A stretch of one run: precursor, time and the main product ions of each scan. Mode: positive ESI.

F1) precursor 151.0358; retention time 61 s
66.0188:41 67.0203:8 68.0162:7 68.9822:82 69.9830:16 70.9799:11 82.0138:27 83.0149:4 84.0111:4 86.9924:22 96.9881:11 110.0088:100 111.0104:15 112.0066:16 114.9876:5 128.0195:28 129.0206:8 130.0177:4

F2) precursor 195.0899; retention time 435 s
110.0720:5 138.0661:53 195.0880:100

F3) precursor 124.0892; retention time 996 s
83.0601:5 122.0964:26 124.0873:100

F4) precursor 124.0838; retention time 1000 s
83.0606:5 122.0963:23 124.0868:100

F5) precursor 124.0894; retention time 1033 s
83.0607:5 122.0970:20 124.0873:100

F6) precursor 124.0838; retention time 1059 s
83.0609:4 122.0963:26 124.0872:100

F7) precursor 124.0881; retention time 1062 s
122.0962:19 124.0873:100

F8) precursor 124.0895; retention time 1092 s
83.0606:5 122.0965:33 124.0871:100

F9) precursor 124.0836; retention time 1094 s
83.0606:16 122.0968:100

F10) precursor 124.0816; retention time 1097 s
83.0605:26 122.0965:100

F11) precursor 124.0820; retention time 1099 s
122.0964:100

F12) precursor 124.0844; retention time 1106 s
83.0601:5 122.0966:40 124.0873:100

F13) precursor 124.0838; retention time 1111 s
83.0602:6 122.0968:27 124.0874:100

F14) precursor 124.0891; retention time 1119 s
83.0607:5 122.0966:34 124.0871:100

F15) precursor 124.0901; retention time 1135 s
83.0604:8 106.0652:5 122.0966:35 124.0871:100

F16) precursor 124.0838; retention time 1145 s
83.0612:4 122.0970:30 124.0872:100

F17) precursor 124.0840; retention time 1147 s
83.0606:5 122.0968:31 124.0871:100

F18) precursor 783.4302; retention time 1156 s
184.0735:8 226.9513:6 329.0284:5 555.2224:8 783.4305:100

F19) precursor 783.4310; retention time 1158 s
184.0740:5 329.0263:4 555.2188:5 783.4297:100

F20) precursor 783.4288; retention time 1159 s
184.0742:2 270.9869:2 329.0289:3 555.2194:5 556.2257:2 783.4297:100

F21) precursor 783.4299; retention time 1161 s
184.0738:2 198.9654:3 228.9756:1 270.9864:2 286.9824:1 329.0273:4 555.2208:6 556.2231:2 783.4294:100

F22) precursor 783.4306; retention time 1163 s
182.9696:1 184.0730:1 198.9643:2 270.9858:2 286.9813:1 288.9975:1 329.0272:4 555.2201:6 556.2242:1 783.4291:100

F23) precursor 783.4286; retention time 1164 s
198.9661:1 228.9761:1 270.9863:2 273.1808:1 286.9806:1 288.9977:1 329.0283:4 555.2216:5 556.2242:1 783.4304:100

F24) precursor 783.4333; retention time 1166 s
168.9540:1 198.9645:2 228.9754:1 270.9868:2 286.9813:1 288.9971:1 329.0282:4 555.2209:6 556.2236:2 783.4303:100

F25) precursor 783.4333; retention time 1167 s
198.9651:1 228.9761:1 270.9866:3 286.9825:1 329.0286:4 555.2224:5 556.2257:1 783.4312:100

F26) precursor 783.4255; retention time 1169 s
184.0732:1 198.9656:2 210.9658:1 228.9755:1 270.9861:2 286.9810:1 288.9976:2 329.0286:4 555.2226:5 556.2233:1 783.4314:100

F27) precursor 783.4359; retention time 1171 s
125.9353:1 168.9547:1 182.9703:1 198.9657:2 228.9764:1 270.9859:2 286.9824:1 288.9967:1 329.0276:5 555.2224:6 556.2266:1 783.4314:100

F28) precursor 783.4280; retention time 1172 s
198.9656:1 228.9757:1 270.9864:2 273.1809:1 286.9809:2 288.9979:1 329.0290:4 555.2220:6 556.2260:2 783.4311:100

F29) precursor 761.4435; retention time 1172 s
230.9947:3 325.2352:14 535.4343:100 536.4375:36 537.4410:7 551.2504:16 552.2543:3 761.4498:23

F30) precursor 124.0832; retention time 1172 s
83.0610:18 106.0660:10 122.0969:100

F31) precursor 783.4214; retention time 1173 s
168.9551:1 182.9709:1 184.0737:1 198.9647:2 228.9762:1 270.9862:3 286.9811:1 288.9994:1 329.0281:4 555.2219:6 556.2241:1 783.4317:100

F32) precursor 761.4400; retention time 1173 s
230.9944:3 325.2356:13 535.4342:100 536.4374:33 537.4410:5 551.2505:15 552.2531:4 761.4495:23

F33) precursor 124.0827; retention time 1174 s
83.0606:25 106.0650:10 122.0971:100

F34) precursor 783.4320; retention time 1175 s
168.9549:1 184.0741:1 198.9649:1 270.9874:2 273.1829:1 286.9818:2 329.0288:4 555.2224:6 556.2257:2 783.4319:100

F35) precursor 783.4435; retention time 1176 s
168.9549:13 198.9654:25 270.9869:39 286.9814:19 288.9978:23 329.0282:68 555.2222:100 556.2247:22

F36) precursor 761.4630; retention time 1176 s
230.9940:3 325.2362:12 535.4343:100 536.4381:34 537.4418:6 551.2506:14 552.2548:4

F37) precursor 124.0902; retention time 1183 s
79.0541:3 83.0606:6 122.0968:30 124.0875:100

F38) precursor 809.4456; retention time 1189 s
555.2205:5 809.4452:100

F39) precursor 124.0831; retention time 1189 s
122.0965:40 124.0870:100

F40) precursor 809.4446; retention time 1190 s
184.0740:3 329.0286:5 809.4442:100

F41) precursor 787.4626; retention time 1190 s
325.2340:7 351.2508:5 551.2513:7 561.4489:100 562.4525:39 563.4556:13 577.2664:7 785.4326:33 787.4618:26

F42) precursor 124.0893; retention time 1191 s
77.0387:4 83.0600:7 122.0966:35 124.0869:100

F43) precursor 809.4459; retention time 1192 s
184.0732:3 270.9866:3 329.0287:6 555.2206:3 809.4448:100

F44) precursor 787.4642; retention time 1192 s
325.2338:5 551.2505:8 561.4485:100 562.4525:33 563.4570:9 577.2652:6 785.4323:28 787.4614:27

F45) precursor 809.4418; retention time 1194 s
270.9859:3 329.0279:5 555.2195:4 581.2374:3 809.4440:100

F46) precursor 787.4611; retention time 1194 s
325.2334:7 351.2510:6 551.2491:6 561.4481:100 562.4514:31 563.4584:11 577.2648:5 785.4309:18 787.4629:28

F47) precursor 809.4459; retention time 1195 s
270.9855:3 329.0280:5 555.2182:2 581.2328:2 809.4440:100

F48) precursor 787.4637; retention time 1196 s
325.2356:4 351.2518:6 551.2518:7 561.4482:100 562.4518:39 563.4579:9 577.2634:7 785.4323:14 787.4631:32

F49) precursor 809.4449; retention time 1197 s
198.9651:2 270.9866:2 329.0272:5 555.2208:4 581.2385:4 809.4435:100

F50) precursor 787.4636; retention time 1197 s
325.2332:3 351.2521:5 551.2475:9 561.4476:100 562.4514:37 563.4567:7 577.2640:7 785.4327:12 787.4601:29

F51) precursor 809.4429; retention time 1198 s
198.9637:3 270.9845:3 329.0269:6 555.2192:3 581.2356:3 809.4438:100

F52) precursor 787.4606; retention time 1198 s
325.2342:6 351.2507:5 551.2469:6 561.4479:100 562.4505:39 563.4562:8 577.2642:7 785.4319:10 787.4618:30

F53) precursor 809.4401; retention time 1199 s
270.9850:3 329.0266:4 555.2199:3 581.2342:3 809.4423:100

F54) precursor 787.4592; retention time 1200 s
325.2339:4 351.2493:6 551.2467:11 561.4467:100 562.4510:32 563.4554:10 577.2636:12 785.4293:8 787.4616:27

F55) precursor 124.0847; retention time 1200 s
83.0609:5 122.0963:34 124.0867:100

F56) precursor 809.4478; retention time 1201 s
198.9634:2 270.9853:2 329.0271:5 555.2197:3 581.2348:3 809.4430:100

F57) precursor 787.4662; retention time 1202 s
325.2326:4 351.2510:6 551.2479:7 561.4473:100 562.4503:36 563.4577:8 577.2624:11 785.4301:6 787.4611:28

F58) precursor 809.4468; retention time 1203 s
228.9745:2 270.9856:4 329.0272:5 555.2182:3 581.2341:2 809.4434:100

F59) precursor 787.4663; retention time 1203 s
325.2340:5 351.2498:6 551.2480:7 561.4479:100 562.4511:37 563.4568:10 577.2629:8 785.4324:3 787.4622:33

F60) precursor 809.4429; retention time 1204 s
286.9810:2 329.0283:4 555.2193:3 581.2343:2 809.4430:100

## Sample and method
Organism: Pseudo-nitzschia multistriata
Acquired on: Bruker Daltonics maXis series
Study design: The marine diatom Pseudo-nitzschia multistriata was studied during sexual reproduction. Vegetative monocultures of two opposite mating types were compared with mixed cultures (cross) at three harvest times. Cell extracts were profiled by untargeted LC-MS/MS.
Sample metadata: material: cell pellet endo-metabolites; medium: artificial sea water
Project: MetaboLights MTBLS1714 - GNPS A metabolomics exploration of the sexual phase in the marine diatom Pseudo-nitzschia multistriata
